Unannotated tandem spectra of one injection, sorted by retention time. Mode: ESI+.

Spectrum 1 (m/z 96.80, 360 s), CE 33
(95.91 100%) / (96.98 23%)

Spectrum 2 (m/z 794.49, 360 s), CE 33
(333.44 2%) / (335.32 8%) / (336.31 4%) / (337.28 4%)
(338.33 2%) / (461.53 1%) / (489.60 1%) / (490.50 1%)
(503.55 1%) / (504.59 2%) / (517.47 1%) / (521.52 1%)
(522.67 2%) / (531.68 1%) / (539.82 1%) / (540.78 2%)
(544.60 2%) / (595.58 7%) / (596.65 12%) / (613.70 71%)
(614.72 100%) / (757.57 4%) / (758.59 6%)

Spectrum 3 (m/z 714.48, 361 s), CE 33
(516.67 3%) / (534.50 19%) / (552.42 3%) / (696.52 100%)

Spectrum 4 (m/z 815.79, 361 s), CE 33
(266.08 2%) / (421.48 2%) / (477.17 1%) / (483.77 2%)
(505.54 2%) / (519.47 7%) / (520.44 4%) / (521.33 6%)
(535.76 6%) / (537.87 6%) / (544.55 2%) / (559.64 1%)
(577.41 2%) / (611.20 2%) / (629.90 3%) / (631.56 2%)
(632.68 3%) / (642.54 1%) / (647.15 1%) / (653.71 4%)
(733.90 2%) / (738.65 8%) / (768.86 1%) / (779.77 8%)
(780.38 5%) / (783.92 1%) / (784.56 2%) / (797.81 100%)

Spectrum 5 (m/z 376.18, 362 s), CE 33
(341.43 3%) / (359.19 100%)

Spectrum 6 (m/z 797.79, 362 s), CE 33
(335.32 1%) / (337.36 3%) / (519.37 100%) / (520.41 24%)
(599.57 6%) / (600.71 2%) / (617.71 27%) / (618.71 8%)
(761.71 1%)

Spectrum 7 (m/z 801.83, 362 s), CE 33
(521.55 100%) / (522.53 22%)

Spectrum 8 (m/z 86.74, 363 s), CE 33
(86.01 9%) / (86.91 100%)

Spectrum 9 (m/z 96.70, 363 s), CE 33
(95.96 100%) / (96.97 32%)

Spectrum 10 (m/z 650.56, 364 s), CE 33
(614.72 1%) / (632.72 100%)

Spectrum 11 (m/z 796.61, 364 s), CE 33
(335.41 1%) / (337.54 7%) / (339.44 1%) / (459.52 2%)
(519.65 100%) / (521.67 1%) / (522.85 2%) / (523.65 8%)
(524.53 1%) / (537.59 2%) / (549.84 2%) / (551.73 3%)
(599.76 19%) / (617.70 94%) / (743.68 1%) / (760.63 1%)
(761.49 3%) / (774.23 2%) / (777.97 1%) / (779.50 1%)

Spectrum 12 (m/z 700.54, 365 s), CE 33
(252.95 1%) / (269.17 3%) / (297.10 1%) / (305.28 2%)
(315.50 2%) / (324.70 2%) / (356.69 3%) / (357.39 40%)
(358.50 8%) / (369.62 3%) / (374.99 7%) / (375.99 1%)
(383.43 2%) / (385.35 4%) / (411.27 5%) / (413.38 1%)
(429.38 100%) / (430.46 14%) / (447.32 2%) / (668.07 2%)
(669.52 1%) / (681.46 18%) / (682.82 18%) / (683.62 24%)

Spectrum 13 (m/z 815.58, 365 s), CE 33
(418.41 7%) / (458.64 4%) / (467.63 5%) / (507.66 3%)
(519.46 33%) / (520.53 3%) / (521.44 4%) / (529.53 4%)
(533.59 6%) / (535.52 11%) / (536.43 6%) / (606.82 15%)
(627.63 3%) / (629.71 21%) / (630.35 9%) / (630.98 4%)
(716.15 4%) / (716.92 4%) / (726.46 11%) / (738.47 11%)
(779.57 16%) / (780.79 4%) / (782.91 3%) / (786.70 6%)
(796.08 4%) / (797.18 16%) / (797.82 100%) / (798.90 3%)

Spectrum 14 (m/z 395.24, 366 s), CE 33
(151.99 1%) / (153.02 100%) / (264.08 3%) / (264.89 23%)

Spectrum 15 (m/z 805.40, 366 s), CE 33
(243.94 2%) / (413.60 1%) / (491.70 1%) / (498.61 1%)
(507.10 1%) / (519.55 25%) / (520.50 84%) / (521.53 100%)
(522.58 44%) / (523.58 64%) / (524.58 58%) / (525.60 56%)
(526.66 8%) / (547.62 2%) / (601.62 1%) / (604.61 3%)
(605.71 4%) / (615.65 1%) / (617.94 1%) / (618.88 2%)
(619.82 5%) / (633.60 1%) / (641.77 1%) / (736.69 6%)
(758.62 2%) / (772.04 2%) / (785.84 1%) / (787.07 2%)

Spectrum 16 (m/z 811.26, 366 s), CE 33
(417.38 100%)

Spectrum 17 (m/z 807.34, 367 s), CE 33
(353.28 34%) / (380.45 28%) / (387.49 10%) / (391.34 77%)
(414.44 11%) / (417.58 69%) / (452.28 35%) / (494.57 17%)
(534.45 28%) / (536.70 100%) / (547.69 61%) / (549.94 15%)
(580.83 74%) / (681.74 37%) / (710.64 50%) / (760.49 33%)
(761.63 38%) / (780.79 61%)

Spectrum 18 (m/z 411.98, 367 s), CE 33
(173.15 25%) / (212.99 39%) / (232.20 30%) / (264.94 64%)
(280.66 26%) / (282.98 34%) / (286.01 82%) / (298.47 18%)
(301.44 53%) / (315.43 30%) / (325.43 100%) / (327.59 32%)
(342.02 22%) / (351.18 43%) / (354.16 29%) / (365.20 38%)
(366.44 34%) / (370.54 20%) / (377.12 19%) / (396.33 69%)

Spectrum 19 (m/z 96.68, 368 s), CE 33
(94.94 1%) / (96.92 100%)

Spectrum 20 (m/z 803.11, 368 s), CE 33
(519.49 100%) / (520.52 25%) / (521.46 8%) / (523.43 84%)
(524.48 27%) / (525.53 3%)

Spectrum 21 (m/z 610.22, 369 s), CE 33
(221.23 5%) / (267.10 14%) / (268.41 1%) / (269.07 2%)
(281.22 7%) / (285.04 8%) / (299.00 2%) / (355.21 100%)
(356.35 2%) / (370.97 4%) / (415.23 2%) / (489.24 2%)
(577.21 2%) / (590.88 1%)

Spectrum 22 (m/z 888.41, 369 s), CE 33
(283.14 10%) / (341.49 3%) / (343.40 2%) / (571.60 1%)
(573.82 1%) / (575.77 1%) / (587.59 2%) / (589.73 1%)
(595.60 5%) / (596.70 3%) / (597.66 4%) / (598.85 2%)
(602.11 2%) / (603.46 3%) / (604.65 4%) / (605.75 2%)
(625.50 2%) / (626.86 6%) / (627.69 12%) / (628.75 3%)
(801.71 3%) / (851.78 100%) / (852.83 56%) / (853.83 11%)
(855.57 1%) / (868.60 3%) / (869.75 7%) / (870.88 2%)

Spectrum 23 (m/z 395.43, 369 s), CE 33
(153.05 100%) / (264.21 5%) / (264.88 27%)

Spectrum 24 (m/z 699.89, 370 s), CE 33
(251.03 1%) / (269.13 5%) / (297.04 1%) / (305.47 1%)
(331.31 3%) / (339.64 4%) / (357.38 52%) / (358.30 3%)
(375.16 9%) / (385.36 3%) / (411.48 5%) / (413.24 2%)
(429.32 100%) / (430.36 6%) / (447.33 3%) / (518.69 2%)
(519.47 2%) / (536.28 2%) / (547.74 1%) / (680.75 28%)
(681.58 36%) / (682.59 6%)

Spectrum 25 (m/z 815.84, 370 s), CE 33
(335.14 2%) / (463.44 4%) / (475.57 3%) / (493.73 3%)
(517.70 2%) / (518.69 4%) / (521.48 3%) / (534.31 3%)
(592.52 3%) / (615.82 3%) / (629.59 32%) / (630.66 16%)
(645.86 5%) / (652.71 8%) / (670.81 5%) / (674.65 4%)
(699.89 4%) / (727.81 2%) / (731.64 5%) / (738.59 5%)
(746.81 4%) / (769.79 3%) / (771.10 3%) / (779.66 21%)
(780.31 3%) / (796.38 4%) / (797.60 100%) / (798.60 5%)

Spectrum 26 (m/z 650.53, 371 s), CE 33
(537.04 3%) / (614.69 2%) / (615.68 4%) / (630.85 2%)
(632.66 100%) / (633.61 2%)

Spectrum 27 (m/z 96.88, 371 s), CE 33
(96.01 100%) / (96.97 41%)

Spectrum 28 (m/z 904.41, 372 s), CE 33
(287.02 16%) / (531.61 17%) / (567.41 15%) / (575.63 48%)
(576.73 18%) / (577.68 31%) / (601.79 16%) / (602.90 15%)
(603.64 100%) / (604.62 47%) / (605.63 90%) / (606.81 14%)
(625.60 48%) / (626.78 41%) / (627.62 65%) / (629.54 56%)
(630.52 24%) / (631.58 69%) / (769.73 22%) / (851.96 41%)
(853.88 25%) / (854.83 16%) / (867.72 59%) / (868.83 46%)
(869.83 78%) / (884.87 34%) / (885.76 80%) / (886.79 37%)

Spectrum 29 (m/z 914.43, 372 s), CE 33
(575.62 3%) / (576.71 1%) / (595.63 2%) / (597.67 3%)
(598.57 1%) / (655.56 3%) / (656.55 4%) / (657.64 2%)
(658.75 1%) / (659.60 1%) / (660.57 2%) / (859.68 1%)
(877.89 100%) / (878.85 56%) / (879.94 5%) / (894.60 3%)
(895.47 3%) / (896.32 2%)

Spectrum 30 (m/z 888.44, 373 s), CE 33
(283.12 7%) / (283.99 2%) / (285.07 1%) / (341.49 1%)
(342.46 1%) / (575.53 2%) / (587.71 2%) / (589.68 3%)
(595.81 5%) / (597.78 5%) / (598.70 2%) / (601.77 2%)
(602.73 1%) / (603.57 2%) / (604.57 2%) / (626.83 4%)
(627.78 10%) / (628.80 2%) / (644.72 2%) / (725.70 1%)
(801.60 1%) / (851.78 100%) / (852.88 50%) / (853.98 13%)
(868.60 4%) / (869.84 5%) / (870.80 3%)

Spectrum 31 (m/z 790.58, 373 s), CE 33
(535.47 1%) / (547.79 1%) / (603.64 100%) / (604.70 61%)
(605.67 88%) / (705.66 2%) / (771.68 3%)

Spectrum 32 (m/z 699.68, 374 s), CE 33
(269.31 5%) / (295.40 2%) / (305.44 2%) / (321.29 1%)
(325.51 3%) / (339.51 1%) / (357.48 40%) / (369.34 1%)
(375.16 6%) / (385.44 3%) / (411.36 5%) / (413.21 1%)
(429.33 100%) / (431.25 1%) / (447.23 3%) / (634.95 1%)
(638.99 3%) / (663.59 2%) / (680.79 5%) / (681.55 23%)

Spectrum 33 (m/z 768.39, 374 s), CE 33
(309.44 4%) / (335.29 4%) / (337.34 9%) / (339.20 3%)
(439.50 3%) / (467.44 3%) / (481.61 3%) / (491.59 4%)
(493.64 2%) / (495.57 36%) / (496.54 3%) / (509.32 5%)
(519.51 4%) / (521.51 9%) / (522.57 4%) / (523.61 18%)
(524.74 4%) / (549.60 3%) / (551.62 9%) / (571.71 30%)
(577.88 3%) / (583.47 2%) / (589.68 100%) / (731.47 2%)
(733.53 7%) / (749.00 4%) / (750.08 4%) / (751.37 4%)

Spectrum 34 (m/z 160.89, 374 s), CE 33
(128.00 5%) / (128.93 100%) / (132.92 1%) / (142.11 1%)
(142.98 6%) / (144.15 3%) / (160.96 2%)

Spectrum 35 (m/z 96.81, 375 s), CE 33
(95.85 100%) / (96.90 46%)

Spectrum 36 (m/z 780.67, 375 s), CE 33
(494.72 8%) / (495.74 8%) / (500.74 21%) / (502.82 20%)
(505.72 14%) / (507.36 16%) / (509.70 14%) / (518.49 14%)
(521.44 15%) / (522.62 100%) / (523.61 36%) / (524.85 13%)
(537.80 8%) / (540.72 23%) / (541.59 14%) / (593.71 24%)
(633.65 10%) / (652.10 8%) / (721.22 8%) / (722.01 19%)
(731.57 18%) / (743.45 90%) / (744.43 67%) / (745.48 50%)
(746.45 7%) / (760.73 88%) / (761.73 60%) / (762.98 51%)

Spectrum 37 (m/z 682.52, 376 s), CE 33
(221.24 63%) / (229.48 38%) / (251.59 39%) / (262.43 65%)
(263.37 42%) / (273.63 45%) / (326.42 27%) / (355.49 31%)
(369.63 33%) / (377.84 48%) / (385.41 45%) / (399.92 26%)
(443.77 28%) / (501.59 89%) / (502.81 35%) / (519.57 29%)
(538.55 42%) / (546.89 74%) / (547.73 45%) / (552.79 36%)
(601.63 39%) / (629.10 37%) / (647.23 30%) / (649.64 30%)
(650.71 25%) / (664.00 95%) / (664.61 58%) / (665.65 100%)

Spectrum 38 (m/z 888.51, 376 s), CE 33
(283.03 6%) / (284.09 2%) / (341.48 2%) / (549.63 1%)
(550.80 2%) / (577.82 1%) / (587.66 2%) / (589.60 1%)
(590.66 1%) / (595.71 5%) / (596.77 1%) / (597.71 4%)
(599.67 1%) / (601.78 1%) / (604.64 2%) / (625.51 1%)
(626.80 7%) / (627.65 10%) / (628.65 1%) / (799.72 1%)
(801.82 1%) / (851.82 100%) / (852.84 48%) / (854.01 17%)
(868.70 5%) / (869.76 6%) / (870.76 2%)

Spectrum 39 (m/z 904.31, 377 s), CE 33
(491.60 36%) / (531.51 15%) / (575.65 50%) / (577.59 16%)
(601.69 28%) / (602.89 15%) / (603.60 91%) / (604.76 42%)
(605.79 57%) / (607.59 15%) / (608.52 22%) / (613.61 36%)
(621.43 15%) / (625.64 100%) / (626.63 73%) / (627.70 22%)
(629.73 27%) / (630.74 26%) / (631.66 50%) / (643.60 20%)
(851.86 38%) / (867.83 66%) / (868.86 56%) / (869.84 87%)
(884.93 73%) / (885.79 75%) / (886.78 40%) / (887.87 15%)

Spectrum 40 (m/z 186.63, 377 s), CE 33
(87.89 6%) / (110.17 1%) / (111.01 3%) / (117.06 1%)
(122.90 2%) / (125.81 2%) / (137.06 1%) / (140.05 3%)
(141.15 3%) / (141.99 1%) / (142.95 1%) / (144.04 1%)
(150.19 4%) / (151.07 7%) / (151.95 1%) / (153.86 11%)
(154.99 20%) / (157.09 1%) / (158.03 2%) / (159.08 4%)
(168.07 17%) / (169.05 100%) / (170.11 8%) / (171.43 2%)
(172.36 2%) / (173.09 1%)

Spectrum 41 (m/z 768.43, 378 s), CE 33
(311.24 14%) / (335.45 16%) / (337.48 2%) / (429.74 2%)
(463.59 2%) / (467.48 3%) / (485.58 2%) / (491.47 4%)
(495.52 5%) / (497.81 2%) / (523.76 8%) / (551.75 3%)
(571.52 36%) / (575.72 2%) / (577.71 4%) / (578.76 7%)
(589.75 100%) / (632.42 3%) / (681.92 2%) / (683.43 2%)
(706.88 2%) / (718.16 2%) / (721.44 2%) / (733.63 4%)
(735.28 4%) / (748.73 3%) / (749.62 6%) / (750.82 3%)

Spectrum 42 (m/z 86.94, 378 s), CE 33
(54.92 1%) / (56.92 1%) / (68.88 1%) / (70.05 1%)
(86.84 100%)

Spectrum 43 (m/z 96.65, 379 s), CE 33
(95.87 100%) / (96.86 58%)

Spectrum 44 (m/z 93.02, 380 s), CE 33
(60.95 10%) / (72.00 1%) / (74.87 1%) / (80.77 3%)
(93.00 100%)

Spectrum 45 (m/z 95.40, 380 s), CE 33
(93.80 100%)

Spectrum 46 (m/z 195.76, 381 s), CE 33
(163.87 100%) / (176.97 3%) / (177.92 3%) / (179.01 1%)
(181.10 1%) / (181.77 4%)

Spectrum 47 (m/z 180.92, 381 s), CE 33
(132.30 7%) / (133.01 59%) / (133.93 100%) / (135.04 19%)
(145.12 1%) / (147.97 5%) / (148.94 46%) / (152.15 2%)
(160.86 3%) / (162.13 7%) / (163.07 44%) / (164.13 3%)
(165.70 2%) / (166.90 2%)

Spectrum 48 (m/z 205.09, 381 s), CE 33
(149.07 4%) / (152.01 1%) / (159.32 1%) / (168.97 10%)
(170.04 34%) / (172.91 3%) / (186.09 65%) / (187.15 100%)
(188.10 6%)

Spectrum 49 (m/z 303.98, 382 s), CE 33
(111.04 3%) / (199.12 21%) / (270.95 5%) / (272.02 4%)
(285.44 3%) / (286.78 100%) / (288.68 3%) / (289.88 2%)

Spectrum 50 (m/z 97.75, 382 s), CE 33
(68.90 1%) / (70.00 1%) / (97.86 100%)

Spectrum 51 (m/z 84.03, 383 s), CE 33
(83.94 100%)

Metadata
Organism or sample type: Nicotiana tabacum
Strain: White Burley
Material: leaf
Method: LC-MS positive ion mode, Thermo LTQ
Project: M-CMV infected Nicotiana tabacum
